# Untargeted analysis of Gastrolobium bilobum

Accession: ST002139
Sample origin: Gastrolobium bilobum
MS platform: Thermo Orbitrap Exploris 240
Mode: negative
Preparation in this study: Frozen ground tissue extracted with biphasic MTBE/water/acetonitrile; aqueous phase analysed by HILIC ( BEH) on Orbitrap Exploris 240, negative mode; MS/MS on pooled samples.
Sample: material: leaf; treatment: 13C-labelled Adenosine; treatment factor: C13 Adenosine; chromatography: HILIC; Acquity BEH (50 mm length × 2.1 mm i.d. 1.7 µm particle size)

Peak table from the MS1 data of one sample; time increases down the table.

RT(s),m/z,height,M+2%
21,164.035,8.4e4,-
21,405.168,6.4e4,-
21,157.872,5.1e4,-
21,181.014,4.6e4,-
21,175.061,1.6e5,-
21,297.153,1.1e5,-
21,389.125,7.6e4,-
21,157.051,4.1e5,-
21,97.066,1.7e5,-
21,447.093,1.5e5,-
21,241.989,1.3e5,-
21,244.044,1.0e5,-
21,320.100,9.6e4,-
22,228.994,3.4e5,-
22,415.197,2.5e5,-
22,254.015,1.0e5,-
22,432.188,3.7e5,-
22,197.963,1.5e5,-
22,190.843,5.4e4,-
22,247.960,4.8e4,-
22,71.014,2.4e5,-
22,115.004,5.5e5,-
22,143.035,6.1e4,-
22,320.074,1.3e5,-
22,171.832,7.1e4,-
22,329.088,6.0e4,-
22,407.184,5.1e4,-
23,417.213,1.6e5,-
23,166.051,2.6e5,-
23,434.204,2.4e5,-
23,169.834,1.4e5,-
23,101.061,1.1e5,-
23,346.078,1.1e5,-
23,261.023,9.4e4,-
23,188.861,6.5e4,-
23,213.038,5.1e4,-
23,257.078,4.7e4,-
23,230.028,1.5e5,-
23,167.837,1.2e5,-
23,129.019,7.3e4,-
23,193.035,1.6e5,-
23,210.026,1.4e5,-
23,275.906,7.4e4,-
23,129.976,1.1e5,-
23,199.981,7.5e4,-
23,103.040,6.2e4,-
23,307.103,6.0e4,-
23,420.151,5.8e4,-
23,185.963,5.0e4,-
23,175.981,8.9e4,-
23,66.010,7.4e4,-
23,187.061,6.4e4,-
24,141.868,7.6e4,-
24,231.943,7.0e4,-
24,204.085,6.3e4,-
24,215.092,6.0e4,-
24,324.094,5.1e4,-
24,191.855,2.0e5,-
24,185.866,1.3e5,-
24,355.076,1.2e5,-
24,231.027,7.1e4,-
24,248.018,1.1e5,-
24,277.059,7.3e4,-
24,171.066,5.3e4,-
24,325.961,5.2e4,-
24,257.819,5.4e5,-
24,287.089,4.5e5,-
24,186.898,2.7e5,-
24,196.853,1.1e5,-
24,188.895,1.1e5,-
24,194.856,1.0e5,-
24,249.153,7.4e4,-
24,198.851,5.1e4,-
24,207.066,4.5e4,-
24,255.822,5.6e5,-
24,212.885,3.4e5,-
24,259.816,2.2e5,-
24,213.883,2.1e5,-
24,297.869,1.7e5,-
24,261.893,1.7e5,-
24,299.866,1.4e5,-
24,199.805,1.2e5,-
24,366.857,8.9e4,-
24,292.896,7.8e4,-
24,153.869,7.6e4,-
24,253.827,4.6e4,-
24,301.863,4.5e4,-
25,224.909,4.5e5,-
25,197.808,2.0e5,-
25,263.890,1.7e5,-
25,342.951,1.3e5,-
25,226.824,8.0e4,-
25,170.884,6.7e4,-
25,383.847,6.7e4,-
25,134.895,2.6e5,-
25,224.827,2.6e5,-
25,344.952,8.6e4,-
25,199.850,5.1e4,-
25,155.866,4.9e4,-
25,222.830,2.6e5,-
25,282.841,2.1e5,-
25,315.109,6.5e4,-
25,168.887,1.5e5,-
25,146.035,4.6e4,-
25,247.917,2.9e5,-
25,149.914,2.1e5,-
25,174.041,5.4e4,-
25,119.908,4.7e4,-
25,249.849,5.0e5,-
25,251.846,2.9e5,-
25,341.943,2.6e5,-
25,278.865,1.7e5,-
25,103.921,1.3e5,-
25,262.965,1.0e5,-
25,389.798,5.2e4,-
25,75.009,7.4e4,-
25,251.890,7.0e4,-
25,103.919,6.7e4,-
25,288.990,5.0e4,-
26,276.868,5.2e5,-
26,303.887,3.8e5,-
26,161.082,3.5e5,-
26,259.878,2.7e5,-
26,316.921,1.7e5,-
26,334.884,1.6e5,-
26,260.897,1.5e5,-
26,247.899,1.4e5,-
26,233.879,1.2e5,-
26,163.912,9.0e4,-
26,211.921,7.7e4,-
26,237.036,6.8e4,-
26,121.030,6.0e4,-
26,428.845,4.8e4,-
26,126.988,4.8e4,-
26,63.993,3.2e5,-
26,266.912,1.7e5,-
26,186.906,1.6e5,-
26,206.910,1.1e5,-
26,227.054,1.1e5,-
26,148.970,1.0e5,-
26,338.875,8.4e4,-
26,283.989,7.6e4,-
26,226.869,7.0e4,-
26,425.135,6.1e4,-
26,191.020,5.6e4,-
26,339.985,5.4e4,-
26,163.929,5.0e4,-
26,269.916,4.7e4,-
26,249.892,3.6e5,-
26,286.897,2.8e5,-
26,115.921,1.6e5,-
26,103.040,1.0e5,-
26,185.963,1.1e5,-
26,232.859,1.0e5,-
26,276.989,8.8e4,-
26,399.830,8.8e4,-
26,252.916,6.4e4,-
26,207.919,3.1e5,-
26,227.059,1.3e5,-
26,293.944,1.1e5,-
26,263.016,1.1e5,-
26,209.949,1.0e5,-
26,402.838,9.2e4,-
26,60.475,8.0e4,-
26,279.927,6.7e4,-
26,163.918,5.9e4,-
26,98.939,1.1e5,-
27,389.064,2.3e5,-
27,382.840,2.1e5,-
27,323.953,8.8e4,-
27,202.073,7.7e4,-
27,304.087,5.4e5,-
27,224.871,1.3e5,-
27,261.874,9.9e4,-
27,391.022,6.5e4,-
27,268.015,5.7e4,-
27,194.906,3.1e5,-
27,159.887,1.9e5,-
27,207.906,8.8e4,-
27,375.048,5.1e4,-
27,365.849,1.1e5,-
27,202.929,8.7e4,-
27,171.066,6.9e4,-
27,229.901,6.4e4,-
27,60.474,5.3e4,-
27,269.906,1.4e5,-
27,428.845,6.6e4,-
27,184.032,1.2e5,-
27,226.824,5.6e4,-
27,197.852,5.5e4,-
27,118.924,5.1e4,-
27,241.912,3.0e5,-
27,288.911,2.4e5,-
27,368.966,1.2e5,-
27,307.865,7.1e4,-
27,147.963,6.0e4,-
27,390.870,5.4e4,-
28,169.021,1.4e5,-
28,237.886,9.6e4,-
28,212.911,6.1e4,-
28,319.889,1.2e5,-
28,326.109,1.1e5,-
28,231.883,9.4e4,-
28,236.953,7.7e4,-
28,273.883,2.8e5,-
28,243.883,1.6e5,-
28,225.870,1.1e5,-
28,204.932,9.9e4,-
28,246.864,9.1e4,-
28,369.871,7.9e4,-
28,188.904,6.3e4,-
28,191.020,6.0e4,-
28,332.895,1.5e5,-
28,234.856,7.7e4,-
28,163.929,5.7e4,-
28,299.866,5.6e4,-
28,311.857,2.9e5,-
28,161.885,1.1e5,-
28,60.475,6.4e4,-
28,202.929,6.1e4,-
28,510.112,5.7e4,-
28,438.128,4.9e4,-
28,448.183,4.3e5,-
28,68.002,1.2e5,-
28,474.041,6.2e4,-
28,165.895,5.7e4,-
28,384.940,5.6e4,-
29,385.848,1.8e5,-
29,193.911,1.3e5,-
29,259.816,6.7e4,-
29,68.996,6.6e4,-
29,134.895,5.0e5,-
29,226.909,1.8e5,-
29,290.070,1.2e5,-
29,228.905,8.8e4,-
29,263.918,8.2e4,-
29,431.193,6.5e4,-
29,425.135,7.6e4,-
29,194.094,5.9e4,-
29,450.198,4.1e5,-
29,246.895,3.4e5,-
29,278.068,1.1e5,-
29,164.938,1.1e5,-
29,338.875,1.1e5,-
29,387.843,8.3e4,-
29,204.086,7.3e4,-
29,162.914,3.1e5,-
29,159.919,1.6e5,-
29,258.902,1.1e5,-
29,299.892,1.1e5,-
29,290.908,9.8e4,-
29,244.904,8.0e4,-
29,294.042,6.1e4,-
29,256.086,5.5e4,-
29,428.845,5.3e4,-
29,337.879,1.7e5,-
29,373.809,9.9e4,-
29,177.908,9.8e4,-
29,435.188,8.4e4,-
29,134.895,5.4e5,-
29,62.985,1.7e5,-
29,344.979,8.1e4,-
29,250.920,5.7e4,-
29,118.924,5.0e4,-
29,251.890,4.9e4,-
30,282.902,3.9e5,-
30,116.929,2.3e5,-
30,316.932,1.0e5,-
30,246.927,9.9e4,-
30,394.172,9.7e4,-
30,348.869,9.4e4,-
30,390.104,5.3e4,-
30,249.922,2.2e5,-
30,405.037,1.4e5,-
30,352.992,1.1e5,-
30,220.927,8.1e4,-
30,75.009,6.6e4,-
30,226.870,6.6e4,-
30,375.048,6.2e4,-
30,170.884,5.1e4,-
30,60.975,4.8e4,-
30,163.897,1.3e5,-
30,432.188,1.2e5,-
30,287.089,9.8e4,-
30,197.907,8.9e4,-
30,135.895,7.6e4,-
30,201.077,7.5e4,-
30,207.907,7.3e4,-
30,146.922,6.2e4,-
30,219.919,4.8e4,-
30,136.892,2.3e5,-
30,120.032,1.6e5,-
30,142.929,8.5e4,-
30,279.928,7.6e4,-
30,313.935,7.4e4,-
30,213.911,5.2e4,-
30,99.926,1.0e5,-
30,201.906,8.6e4,-
30,252.916,8.5e4,-
30,212.911,5.9e4,-
30,411.119,5.8e4,-
30,297.153,4.7e4,-
30,222.874,1.3e5,-
30,227.059,1.0e5,-
30,389.798,6.4e4,-
31,376.089,5.0e4,-
31,225.978,4.5e4,-
31,253.843,5.7e4,-
31,195.855,5.2e4,-
31,221.875,5.5e5,-
31,223.872,4.9e5,-
31,227.053,7.0e4,-
31,222.830,2.5e5,-
31,284.838,1.7e5,-
31,153.869,1.2e5,-
31,199.805,9.8e4,-
31,226.824,8.3e4,-
31,197.852,6.3e4,-
31,366.857,1.1e5,-
31,205.840,6.5e4,-
31,301.863,6.1e4,-
31,256.822,6.0e4,-
31,383.847,6.0e4,-
31,174.926,5.6e4,-
31,368.858,5.3e4,-
31,255.822,5.5e5,-
31,197.808,2.4e5,-
31,259.816,1.9e5,-
31,195.811,1.9e5,-
31,297.869,1.7e5,-
31,261.892,1.7e5,-
31,194.856,1.3e5,-
31,196.853,1.2e5,-
31,292.896,7.2e4,-
31,258.819,5.1e4,-
32,299.866,1.6e5,-
32,213.883,1.5e5,-
32,316.909,1.1e5,-
32,253.827,6.5e4,-
32,155.866,6.2e4,-
32,229.901,1.1e5,-
32,275.906,8.0e4,-
32,434.203,6.8e4,-
32,163.929,5.3e4,-
32,185.911,4.8e4,-
32,199.850,4.8e4,-
32,352.068,1.2e5,-
32,203.050,7.7e4,-
32,341.836,5.0e4,-
32,199.887,4.9e4,-
32,116.035,6.4e4,-
32,304.104,1.1e5,-
32,68.996,6.7e4,-
32,241.108,6.6e4,-
32,418.099,1.5e5,-
32,185.866,8.0e4,-
32,289.072,1.3e5,-
33,145.051,3.3e5,-
33,191.855,1.4e5,-
33,132.868,1.7e5,-
33,231.944,8.4e4,-
33,355.103,7.5e4,-
33,244.976,6.5e4,-
33,141.868,5.1e4,-
33,134.865,1.2e5,-
33,315.109,4.8e4,-
33,188.861,4.6e4,-
33,239.093,3.7e5,-
33,197.890,1.4e5,-
33,99.045,5.3e4,-
34,302.088,1.3e5,-
34,93.008,4.0e5,-
34,431.192,1.3e5,-
34,448.183,4.6e5,-
34,175.981,9.4e4,-
34,155.874,5.0e4,-
34,93.008,3.7e5,-
34,421.164,5.0e4,-
35,274.057,5.2e4,-
35,211.061,4.6e4,-
35,357.098,1.0e5,-
35,335.891,6.3e4,-
35,447.134,4.7e4,-
35,167.837,1.3e5,-
35,447.094,5.1e4,-
35,168.989,5.5e4,-
35,336.859,5.5e4,-
35,190.965,1.7e5,-
35,68.996,1.0e5,-
35,57.976,6.1e4,-
35,187.098,4.7e4,-
35,184.984,4.7e4,-
36,173.046,1.3e5,-
36,201.958,1.5e5,-
36,173.082,7.0e4,-
36,88.004,5.6e4,-
36,247.963,2.9e5,-
36,171.066,2.2e5,-
36,157.968,2.1e5,-
36,247.999,2.0e5,-
